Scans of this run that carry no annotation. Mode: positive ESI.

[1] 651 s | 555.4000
```
121.0987 : 502
142.9413 : 349
149.1337 : 426
163.1488 : 306
191.1872 : 327
193.1196 : 338
223.0648 : 349
237.1192 : 316
239.1799 : 371
279.2309 : 480
345.2354 : 327
371.0986 : 382
380.3261 : 426
393.3874 : 306
411.3414 : 448
437.3902 : 382
447.3140 : 327
491.3899 : 360
523.4698 : 306
533.8082 : 338
535.3994 : 338
539.4359 : 513
541.4026 : 448
541.4297 : 306
552.3837 : 415
553.3788 : 2500
553.8596 : 327
555.4042 : 10000
```

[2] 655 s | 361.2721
```
99.1130 : 899
137.0248 : 899
182.0470 : 974
184.0702 : 674
217.0436 : 749
223.1616 : 749
266.0815 : 712
300.1445 : 674
359.1823 : 824
359.2404 : 562
361.2701 : 10000
```

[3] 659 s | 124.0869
```
123.0899 : 1451
123.9671 : 586
124.0373 : 3818
124.0867 : 10000
```

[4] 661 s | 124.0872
```
83.0615 : 387
124.0863 : 10000
```

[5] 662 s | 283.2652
```
83.0848 : 8484
84.0872 : 9392
95.0849 : 10000
96.8623 : 4242
97.1005 : 6667
107.0814 : 4850
115.0746 : 8484
125.1340 : 8183
128.1137 : 6366
149.1321 : 7575
152.1440 : 6059
163.1527 : 10000
184.1706 : 4546
185.1567 : 6059
187.1923 : 6667
200.1341 : 5454
222.2328 : 5150
252.1348 : 9392
261.8908 : 8183
265.2593 : 7575
```

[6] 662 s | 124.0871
```
122.1201 : 539
124.0873 : 10000
```

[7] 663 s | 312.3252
```
121.1019 : 1126
140.0655 : 563
150.0589 : 383
155.1156 : 1058
166.0505 : 405
168.0647 : 450
176.0686 : 473
197.0503 : 878
232.0706 : 586
242.2533 : 630
270.2838 : 1239
274.0702 : 901
275.0923 : 833
276.0984 : 360
277.7112 : 405
295.2237 : 473
312.3227 : 10000
```

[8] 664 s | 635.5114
```
86.0948 : 1010
111.1178 : 1010
151.0014 : 978
159.1171 : 1010
183.1203 : 1041
193.1512 : 978
203.0299 : 1136
233.2233 : 978
249.1831 : 1262
263.2426 : 1735
277.2201 : 1010
319.2656 : 3501
325.2124 : 1514
328.0414 : 1294
328.2320 : 1041
330.2514 : 1483
337.1776 : 3154
338.1896 : 978
349.2813 : 1294
599.5135 : 1893
632.4082 : 1167
632.4716 : 1356
632.5850 : 1230
633.2903 : 1420
633.3385 : 3848
633.3884 : 1956
633.4390 : 3975
635.5020 : 10000
```

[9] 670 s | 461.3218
```
111.0807 : 975
165.0514 : 1219
166.0898 : 854
175.1470 : 935
177.1553 : 813
196.9663 : 732
217.1637 : 772
259.1374 : 1016
275.1585 : 569
309.2856 : 772
337.2782 : 1016
339.2741 : 1138
360.2445 : 488
361.1755 : 854
383.3207 : 813
398.1757 : 1138
405.3294 : 488
425.3669 : 935
441.3220 : 975
443.3509 : 529
458.3584 : 1097
459.1920 : 975
459.2512 : 529
459.3349 : 2277
461.3188 : 10000
```

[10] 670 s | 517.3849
```
90.0503 : 638
95.0866 : 534
122.1115 : 430
129.0206 : 430
149.1320 : 594
184.0740 : 757
193.0790 : 356
215.1834 : 341
223.1711 : 386
240.0590 : 638
251.1666 : 356
270.1752 : 786
273.1863 : 490
326.8024 : 460
339.2800 : 415
405.3033 : 608
421.1744 : 356
423.8940 : 341
447.8132 : 519
464.2511 : 356
482.2873 : 401
499.4012 : 638
502.3932 : 742
503.4113 : 668
514.3621 : 564
515.2776 : 371
515.3663 : 4094
517.3875 : 10000
```

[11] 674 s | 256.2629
```
83.0858 : 1087
211.0899 : 870
212.0879 : 913
214.1102 : 913
256.2656 : 10000
```

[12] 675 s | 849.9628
```
126.0550 : 2759
138.0586 : 2356
144.0659 : 3447
150.0576 : 1437
167.0331 : 1897
184.0747 : 1609
186.0768 : 6094
204.0843 : 9683
205.0924 : 3591
256.0792 : 1609
274.0952 : 5977
280.2432 : 1437
282.2799 : 3018
292.1048 : 2413
300.2902 : 2673
366.1361 : 3794
367.1439 : 2184
512.1992 : 5000
513.2025 : 1925
515.2021 : 1407
536.4968 : 2932
554.4825 : 1753
554.5172 : 3447
555.5081 : 1724
572.5250 : 10000
573.5232 : 3591
808.0074 : 1265
847.5374 : 1925
```

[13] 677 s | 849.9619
```
75.0425 : 959
138.0552 : 1576
167.0325 : 873
168.0668 : 1096
184.0708 : 753
186.0760 : 4109
204.0532 : 839
204.0870 : 10000
252.2769 : 736
265.2568 : 1318
274.0918 : 4675
282.2782 : 3340
292.1048 : 3870
300.2919 : 1216
366.1409 : 8696
367.1426 : 2123
471.9544 : 788
512.1994 : 3047
513.1995 : 805
554.5182 : 3835
555.5161 : 1523
556.5263 : 736
572.4388 : 736
572.5265 : 6611
573.5234 : 4092
734.5781 : 1267
807.9977 : 2346
847.5769 : 770
```

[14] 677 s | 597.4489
```
116.0666 : 331
133.1051 : 355
135.0804 : 355
204.1386 : 367
205.1276 : 473
229.1123 : 355
233.0852 : 473
235.1779 : 307
261.1455 : 390
269.1746 : 378
269.2446 : 331
278.2817 : 307
302.2238 : 367
308.1094 : 355
318.2161 : 685
407.3925 : 343
410.2934 : 319
425.3274 : 402
431.0629 : 319
462.2733 : 343
481.2950 : 319
526.2249 : 343
529.4375 : 319
537.4457 : 355
542.3637 : 319
554.8807 : 378
595.4239 : 2920
597.4490 : 10000
```

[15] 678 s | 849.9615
```
75.0456 : 1188
126.0560 : 5298
138.0532 : 1857
144.0641 : 4827
167.0330 : 1188
179.0361 : 1262
186.0776 : 5200
204.0863 : 7920
264.2662 : 2920
274.0939 : 6338
276.1038 : 1387
282.2806 : 3738
292.1029 : 8340
300.2906 : 2252
366.1395 : 10000
367.1476 : 2327
512.1936 : 6904
536.5085 : 1287
554.5068 : 1337
555.5222 : 2203
572.5206 : 7671
573.5237 : 3242
574.5192 : 1758
684.4219 : 1015
696.4333 : 1287
734.5730 : 3020
807.9954 : 1287
847.5573 : 1213
```

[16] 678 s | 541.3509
```
90.0565 : 151
151.0739 : 163
182.0901 : 262
184.0341 : 181
193.2023 : 285
205.0832 : 181
219.1045 : 192
259.1786 : 239
264.2661 : 157
268.9937 : 239
283.2895 : 151
299.1067 : 198
323.0733 : 256
326.2804 : 268
344.2728 : 175
348.2622 : 221
382.7569 : 181
463.9954 : 192
467.2413 : 175
485.2875 : 210
497.3438 : 186
504.4132 : 227
527.3961 : 221
538.3124 : 244
538.3794 : 343
539.3010 : 407
539.3853 : 443
541.3521 : 10000
```

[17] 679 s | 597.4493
```
91.0596 : 468
120.0791 : 405
123.1076 : 367
123.1267 : 342
145.1019 : 430
147.1181 : 354
149.0571 : 316
240.0763 : 342
241.0938 : 468
250.0193 : 316
288.1642 : 342
300.0632 : 316
302.2301 : 329
318.2184 : 316
418.0303 : 329
447.8145 : 342
462.2798 : 354
471.3570 : 354
480.2702 : 646
555.3001 : 418
556.2849 : 342
577.4209 : 329
581.4692 : 506
594.4825 : 570
595.2761 : 380
595.3913 : 519
595.4324 : 1721
597.4482 : 10000
```

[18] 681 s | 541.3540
```
109.0986 : 178
136.0829 : 219
136.1068 : 239
145.0932 : 253
167.0981 : 219
173.1050 : 267
204.0844 : 390
234.0848 : 287
247.1352 : 178
247.1655 : 219
255.0701 : 178
258.1465 : 198
261.1477 : 178
264.2405 : 184
264.2789 : 396
289.1562 : 198
319.2250 : 219
407.3094 : 191
453.3668 : 191
484.2305 : 184
527.3975 : 205
538.2500 : 198
538.3143 : 1066
538.3970 : 608
539.2855 : 396
539.3257 : 294
539.4077 : 745
541.3504 : 10000
```

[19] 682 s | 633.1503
```
118.0868 : 140
225.0347 : 120
225.0621 : 173
243.2141 : 143
279.2274 : 221
286.0092 : 109
298.0894 : 160
328.2361 : 211
329.2425 : 117
330.2569 : 135
356.0777 : 227
357.0709 : 140
371.0981 : 591
372.0993 : 140
373.0992 : 346
374.1167 : 115
447.1153 : 224
461.3795 : 112
525.4749 : 155
617.5157 : 148
629.4470 : 191
629.4689 : 227
630.4450 : 145
630.4680 : 176
630.5392 : 130
631.4749 : 407
631.5355 : 234
633.1498 : 10000
```

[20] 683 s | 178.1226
```
120.0854 : 538
162.0049 : 923
178.1251 : 10000
```

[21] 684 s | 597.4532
```
137.1305 : 318
149.0471 : 355
156.1225 : 306
180.1081 : 342
189.0054 : 355
231.1334 : 306
279.2295 : 697
299.2529 : 330
302.2079 : 464
305.2272 : 330
317.2048 : 306
318.2200 : 330
319.2207 : 513
327.2993 : 416
329.1411 : 379
359.1803 : 330
399.2975 : 306
424.3724 : 318
448.3195 : 342
563.4523 : 403
576.4408 : 416
576.5904 : 330
579.4389 : 342
581.4714 : 440
594.3685 : 770
595.3853 : 342
595.4299 : 1870
597.4461 : 10000
```

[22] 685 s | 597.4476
```
83.0836 : 474
95.0817 : 474
107.0523 : 457
131.0757 : 474
133.0508 : 474
147.0812 : 491
149.1022 : 541
193.0822 : 423
231.2081 : 525
247.1342 : 440
255.1093 : 423
269.2480 : 457
276.1673 : 457
288.2703 : 508
303.2255 : 457
316.2037 : 525
330.2486 : 575
333.3633 : 643
338.3454 : 609
355.0658 : 778
419.3925 : 491
419.7774 : 558
419.9983 : 457
594.3865 : 2030
594.4921 : 762
595.3815 : 1642
595.4272 : 2539
597.4457 : 10000
```

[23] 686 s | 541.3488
```
144.0636 : 213
163.1461 : 63
175.0750 : 109
193.0824 : 63
196.0231 : 56
201.1605 : 56
204.0889 : 96
234.0857 : 1636
235.0914 : 234
250.8682 : 63
251.0930 : 56
262.1569 : 59
275.2705 : 65
277.2176 : 65
293.2555 : 94
329.2408 : 84
330.2542 : 113
367.1472 : 63
397.7573 : 65
436.4739 : 59
449.3851 : 82
536.4960 : 79
538.3330 : 69
538.5914 : 59
539.2894 : 67
539.3303 : 65
539.4054 : 211
541.3485 : 10000
```

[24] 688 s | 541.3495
```
121.9797 : 87
126.0548 : 153
163.0694 : 79
175.0708 : 131
193.0896 : 120
209.2211 : 79
219.1046 : 87
233.0789 : 278
234.0876 : 2479
235.0922 : 445
235.8898 : 76
269.0841 : 82
319.2248 : 112
319.2602 : 90
483.0011 : 117
525.4036 : 87
526.2499 : 82
538.2875 : 112
538.4005 : 172
539.3292 : 112
539.3675 : 93
539.5088 : 96
541.3497 : 10000
```

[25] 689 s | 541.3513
```
123.1191 : 84
163.0586 : 76
175.0762 : 101
177.0577 : 87
186.0737 : 160
204.0848 : 98
223.1656 : 76
226.0515 : 90
233.0805 : 196
234.0867 : 1919
235.0940 : 586
318.2122 : 120
329.2460 : 191
330.2551 : 78
375.2154 : 84
443.3576 : 95
471.3693 : 84
481.3963 : 95
485.2922 : 135
520.4146 : 95
538.3195 : 81
538.4086 : 154
538.4398 : 95
538.6277 : 78
539.2830 : 115
539.3927 : 112
539.4513 : 137
541.3505 : 10000
```

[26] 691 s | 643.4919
```
83.0890 : 371
89.0613 : 371
101.0708 : 371
120.0795 : 414
133.0284 : 371
133.1079 : 400
147.1178 : 343
149.1002 : 414
157.1221 : 371
263.1765 : 443
278.1730 : 500
309.1095 : 586
331.2589 : 357
349.2643 : 343
382.2774 : 414
419.3068 : 400
552.4431 : 371
622.4492 : 414
623.4550 : 357
623.5750 : 343
625.4876 : 414
625.5213 : 343
640.4157 : 743
640.4595 : 400
640.9172 : 914
641.4724 : 1515
641.4996 : 1857
643.4893 : 10000
```

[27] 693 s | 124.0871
```
83.0591 : 1639
124.0866 : 10000
```

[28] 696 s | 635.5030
```
179.0806 : 1316
184.0766 : 1810
195.1407 : 1523
199.1169 : 1234
245.0699 : 1152
279.2290 : 3128
291.2305 : 1275
319.2856 : 1275
328.2415 : 4856
330.2574 : 3334
333.2712 : 1152
370.3553 : 1399
373.0947 : 1152
391.1927 : 1564
418.1577 : 1234
504.4069 : 1687
525.4689 : 2057
541.4423 : 1687
543.3646 : 1234
569.2360 : 1646
594.3892 : 1193
620.5779 : 1275
632.4650 : 2798
632.5277 : 1687
633.1500 : 10000
633.3376 : 7161
633.4205 : 2880
633.4725 : 3374
```

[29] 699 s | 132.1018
```
86.0009 : 588
86.0362 : 518
86.0951 : 10000
90.0535 : 1106
105.0695 : 329
132.0995 : 9434
```

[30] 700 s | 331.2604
```
181.0883 : 454
198.0742 : 418
225.1235 : 400
226.0563 : 291
230.1444 : 418
269.2267 : 309
271.1661 : 382
305.1422 : 309
308.8968 : 400
314.0873 : 745
324.9185 : 327
331.2634 : 10000
```

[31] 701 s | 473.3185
```
117.0693 : 1130
154.9498 : 864
161.1358 : 831
173.0289 : 698
173.0696 : 797
190.1291 : 864
190.1703 : 764
217.1950 : 698
249.0678 : 3455
249.1544 : 631
251.2038 : 797
265.2199 : 1096
283.2064 : 665
305.1301 : 6875
306.0766 : 665
326.2903 : 731
328.2888 : 897
329.3257 : 631
361.1940 : 10000
362.1933 : 831
413.3298 : 631
417.2485 : 2991
418.2576 : 930
429.3248 : 797
470.4480 : 897
471.2812 : 1030
471.3516 : 5649
473.3216 : 8672
```

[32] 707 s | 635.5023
```
115.0729 : 490
139.0735 : 437
149.1345 : 437
154.1301 : 490
184.0703 : 717
189.1720 : 612
204.0889 : 664
213.1195 : 577
236.1687 : 437
261.2214 : 490
273.1628 : 542
279.2284 : 839
328.2397 : 612
329.2493 : 647
330.2577 : 1294
337.2786 : 437
388.2585 : 490
441.3361 : 472
520.1876 : 472
535.4376 : 577
575.3661 : 472
632.4495 : 664
632.5065 : 1678
633.1502 : 3445
633.2623 : 594
633.4476 : 1538
633.5178 : 1714
635.5031 : 10000
```

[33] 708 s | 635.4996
```
104.1058 : 510
119.0879 : 734
147.9991 : 622
175.1493 : 479
185.0787 : 510
213.1920 : 399
229.1841 : 415
279.2000 : 479
280.2610 : 463
309.1627 : 399
318.2105 : 494
328.2405 : 590
329.2379 : 765
347.2980 : 431
393.1393 : 431
402.3681 : 415
513.4559 : 463
534.4172 : 431
545.2844 : 479
562.3244 : 702
631.4377 : 446
632.5112 : 446
633.0302 : 415
633.1451 : 3254
633.3710 : 463
633.4183 : 702
633.5149 : 2009
635.5009 : 10000
```

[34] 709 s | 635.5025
```
109.0669 : 378
129.0553 : 514
173.0798 : 393
174.0993 : 408
177.0508 : 469
185.1339 : 348
185.1567 : 424
221.2302 : 545
235.1772 : 348
249.1810 : 348
279.2299 : 696
328.2315 : 1467
330.2542 : 1680
384.3018 : 499
436.2937 : 545
475.3955 : 393
485.3528 : 575
515.4882 : 469
569.5135 : 424
601.4676 : 363
615.5002 : 651
629.3208 : 454
632.4916 : 499
633.1490 : 1135
633.4687 : 1195
633.4906 : 1573
633.5584 : 363
635.5000 : 10000
```

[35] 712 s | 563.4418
```
101.0707 : 6890
137.0991 : 540
173.0948 : 556
177.0907 : 491
191.1087 : 655
207.1400 : 524
213.1848 : 556
249.0605 : 475
251.0858 : 458
258.1568 : 589
261.1889 : 458
263.2928 : 655
264.2574 : 589
282.2670 : 605
326.2226 : 475
352.9722 : 1277
463.4086 : 524
477.4166 : 524
542.4909 : 508
543.4788 : 917
545.4919 : 818
560.3822 : 737
560.4246 : 802
560.4570 : 982
560.5135 : 475
561.1310 : 508
561.3934 : 1244
561.4875 : 10000
```

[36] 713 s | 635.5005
```
86.0973 : 421
119.0844 : 421
148.0033 : 526
173.0765 : 1051
177.0988 : 540
180.1111 : 691
201.1649 : 480
222.1517 : 540
279.2309 : 555
291.2224 : 630
312.1582 : 496
325.2805 : 526
328.2380 : 1306
329.2385 : 511
330.2470 : 450
331.2623 : 555
335.2892 : 721
397.2964 : 511
505.3369 : 630
557.5040 : 435
591.5562 : 435
597.4590 : 540
632.4347 : 480
632.4876 : 616
633.1478 : 1096
633.3377 : 1231
633.4946 : 3289
635.4994 : 10000
```

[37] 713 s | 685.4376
```
99.0760 : 612
104.1017 : 352
105.1113 : 428
117.0910 : 1024
124.9781 : 459
140.0835 : 413
157.8760 : 413
171.1224 : 428
175.1355 : 872
184.0750 : 5732
195.1436 : 367
197.1744 : 428
262.1942 : 489
293.1123 : 367
303.3064 : 535
321.2181 : 551
324.9684 : 443
360.0562 : 382
487.3154 : 474
523.3673 : 382
525.3962 : 382
526.3157 : 382
583.3818 : 367
643.2946 : 428
682.5090 : 459
682.8727 : 367
683.5164 : 3164
685.4333 : 10000
```

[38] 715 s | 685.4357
```
83.0873 : 737
99.0833 : 446
117.0931 : 840
119.0836 : 497
125.0025 : 635
163.0918 : 549
165.0717 : 463
173.1324 : 995
175.0681 : 463
184.0732 : 6880
185.0766 : 961
202.8263 : 652
247.8245 : 635
251.1925 : 463
280.2658 : 652
291.2324 : 549
308.1884 : 480
365.2679 : 480
414.0500 : 463
477.3634 : 480
524.4117 : 497
624.2584 : 600
648.5348 : 617
654.5121 : 600
668.0390 : 549
683.4279 : 497
683.5130 : 3276
685.4352 : 10000
```

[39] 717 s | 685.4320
```
118.0934 : 345
175.1322 : 609
184.0738 : 5161
195.8156 : 632
199.1728 : 345
204.1555 : 747
224.8200 : 391
233.1769 : 414
291.2189 : 414
303.2257 : 563
307.2611 : 437
331.2762 : 368
337.2866 : 379
374.2861 : 448
439.3469 : 333
599.4219 : 345
601.3174 : 437
602.4982 : 368
639.4098 : 333
670.4698 : 333
679.3140 : 368
681.6031 : 414
682.5009 : 494
682.5484 : 345
683.1822 : 345
683.4381 : 368
683.5265 : 2299
685.4385 : 10000
```

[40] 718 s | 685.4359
```
108.0874 : 923
124.9982 : 437
153.1267 : 328
178.0583 : 340
184.0740 : 10000
197.0981 : 340
197.1427 : 389
200.1200 : 352
233.1737 : 522
303.2240 : 340
311.8740 : 510
332.0432 : 377
336.3019 : 450
378.2815 : 425
385.2322 : 401
399.2219 : 364
485.4392 : 425
490.0486 : 340
516.3770 : 425
546.4979 : 364
587.5186 : 413
665.4693 : 425
681.5574 : 364
682.4803 : 620
682.5065 : 571
682.5647 : 389
683.5316 : 2090
685.4341 : 6367
```

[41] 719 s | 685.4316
```
108.0859 : 500
117.0955 : 543
125.0004 : 1071
137.1031 : 414
143.1232 : 400
157.1236 : 471
166.1290 : 586
184.0730 : 7129
195.1482 : 457
227.2144 : 414
236.1860 : 500
262.7038 : 514
292.1550 : 414
334.1990 : 557
375.2800 : 471
420.2687 : 514
445.3161 : 457
494.3437 : 428
527.4743 : 643
547.3643 : 443
643.2962 : 400
667.2599 : 529
681.5568 : 500
681.6376 : 414
682.4683 : 757
683.4432 : 629
683.4988 : 2200
685.4352 : 10000
```

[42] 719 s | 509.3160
```
75.0399 : 447
142.9384 : 2107
145.1022 : 490
203.0688 : 468
204.1127 : 319
239.1947 : 277
259.1597 : 490
279.2295 : 341
283.2527 : 532
289.1999 : 341
290.2363 : 490
297.3273 : 766
302.9324 : 362
331.2632 : 596
339.2704 : 468
381.3249 : 490
394.3030 : 362
397.9554 : 298
408.2372 : 362
443.3822 : 383
471.4201 : 447
473.4421 : 787
492.5007 : 425
495.4371 : 425
498.2769 : 362
507.3420 : 1383
507.3899 : 1532
509.3171 : 10000
```

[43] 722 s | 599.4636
```
81.0684 : 486
126.1083 : 486
129.0725 : 428
150.1340 : 414
153.0963 : 386
161.1357 : 414
207.1376 : 357
211.1474 : 457
213.0002 : 343
248.2473 : 400
262.2211 : 357
274.1460 : 386
277.2252 : 486
305.2511 : 329
318.2131 : 486
347.2983 : 443
349.2118 : 386
396.2794 : 343
487.3802 : 443
531.4304 : 800
560.3284 : 357
561.3918 : 329
568.4084 : 357
585.4978 : 1157
596.4442 : 1143
597.2691 : 443
597.4465 : 5044
599.4584 : 10000
```

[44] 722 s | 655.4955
```
96.0182 : 461
97.0621 : 514
123.1228 : 461
124.1186 : 567
127.1069 : 461
151.1559 : 780
169.1216 : 585
173.0915 : 479
195.1363 : 567
211.1121 : 532
281.1754 : 461
303.2121 : 497
376.2623 : 638
378.2555 : 497
409.7854 : 461
497.3231 : 461
497.4666 : 532
519.4288 : 869
521.3688 : 585
525.4785 : 674
541.4926 : 567
617.5461 : 567
652.2240 : 603
652.5079 : 620
653.4646 : 550
653.5040 : 1117
653.5411 : 620
655.4996 : 10000
```

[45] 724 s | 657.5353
```
81.0739 : 436
101.0671 : 334
104.0685 : 421
115.0363 : 640
167.1300 : 378
179.1096 : 320
184.0692 : 465
199.1452 : 349
212.9857 : 305
236.1061 : 421
242.0908 : 349
265.2518 : 1032
278.1692 : 305
313.2324 : 305
325.2531 : 320
346.2444 : 363
373.2437 : 480
377.2603 : 538
445.3594 : 305
489.3108 : 305
558.4532 : 363
585.4785 : 378
639.5234 : 538
641.4577 : 450
654.4429 : 407
654.5477 : 305
655.4941 : 8257
657.5401 : 10000
```

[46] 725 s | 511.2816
```
97.1013 : 608
108.0887 : 467
142.1791 : 584
142.9390 : 10000
153.0932 : 561
159.0779 : 561
163.0757 : 584
186.0757 : 584
193.1417 : 537
203.0688 : 491
253.1343 : 537
279.2338 : 911
307.2580 : 537
319.2628 : 467
346.3250 : 771
360.2975 : 491
433.2453 : 561
444.4085 : 654
459.3519 : 1005
498.4034 : 537
508.3861 : 1401
508.5768 : 795
509.2514 : 654
509.3032 : 1028
509.3307 : 1098
509.3620 : 2944
509.5983 : 491
511.2837 : 4392
```

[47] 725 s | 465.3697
```
95.0868 : 589
125.0563 : 447
147.1205 : 305
151.1473 : 325
165.0899 : 447
174.1124 : 325
175.9834 : 468
182.1547 : 366
189.1257 : 345
209.1521 : 610
210.0006 : 406
221.1970 : 508
223.0624 : 529
242.2859 : 427
257.2255 : 345
297.0847 : 529
308.3320 : 325
318.2503 : 427
347.3285 : 285
355.0661 : 833
409.2610 : 894
410.4814 : 569
421.3757 : 569
447.3433 : 610
450.0661 : 651
462.3094 : 610
463.3844 : 3049
465.3698 : 10000
```

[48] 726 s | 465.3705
```
109.0809 : 898
121.1029 : 696
122.1060 : 724
136.0913 : 724
139.0747 : 1392
179.1479 : 580
181.1290 : 580
181.1641 : 493
183.0340 : 898
185.0467 : 551
191.0044 : 580
209.1307 : 870
283.0316 : 696
307.1159 : 754
309.1320 : 696
318.2951 : 724
341.3039 : 551
341.3603 : 580
347.3322 : 1044
366.4108 : 667
371.3000 : 724
373.0922 : 522
373.3890 : 522
400.9569 : 580
401.2267 : 522
408.3536 : 435
463.3917 : 928
465.3722 : 10000
```

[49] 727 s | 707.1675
```
175.1333 : 140
184.0730 : 1240
207.0358 : 133
223.0708 : 231
224.0650 : 264
225.0433 : 159
285.0062 : 156
287.0103 : 225
297.0808 : 120
355.0713 : 325
356.0732 : 247
357.0681 : 293
372.0974 : 495
373.1006 : 566
429.0931 : 156
431.0817 : 205
445.1220 : 309
447.1233 : 260
448.1139 : 153
457.2524 : 137
505.3295 : 176
621.4323 : 127
703.5113 : 189
703.5748 : 296
704.4908 : 345
705.4604 : 130
705.6102 : 143
707.1701 : 10000
```

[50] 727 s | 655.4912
```
125.1351 : 435
147.0777 : 351
159.0715 : 337
179.1042 : 309
197.0387 : 365
262.2746 : 323
263.2399 : 323
264.2653 : 365
274.0979 : 351
275.1654 : 632
329.2446 : 337
344.2805 : 351
351.1839 : 534
358.2196 : 351
377.7420 : 562
512.3025 : 478
541.9291 : 506
549.4084 : 337
565.3334 : 323
573.5209 : 351
612.9054 : 421
621.3699 : 379
628.0970 : 365
652.5096 : 534
653.3856 : 478
653.4906 : 1208
653.5279 : 857
655.4966 : 10000
```

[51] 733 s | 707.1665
```
81.0727 : 573
96.0893 : 591
101.0990 : 684
117.0941 : 739
125.0008 : 1146
170.1503 : 554
184.0738 : 4842
185.0089 : 887
226.0402 : 869
299.0756 : 776
355.0674 : 1090
357.0706 : 1146
371.1037 : 1293
372.0913 : 665
373.0966 : 979
438.2330 : 647
447.1155 : 1109
506.2680 : 573
528.4826 : 665
565.4965 : 610
703.5417 : 665
703.5818 : 979
704.4922 : 924
704.5671 : 684
704.6171 : 905
705.3514 : 721
705.5192 : 2255
707.1708 : 10000
```

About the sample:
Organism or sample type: Mus musculus
Instrument: maXis
Sample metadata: material: feces; extract: ethanol-water (9:1); health: NASH, obesity, HCC, ABX; method: reverse phase C18, ESI positive, maXis Impact HD; strain: C57Bl/6; antibiotics: ampicillin, vancomycin, neomycin, metronidazole; time: 11 months; treatment: high-fat diet
Project: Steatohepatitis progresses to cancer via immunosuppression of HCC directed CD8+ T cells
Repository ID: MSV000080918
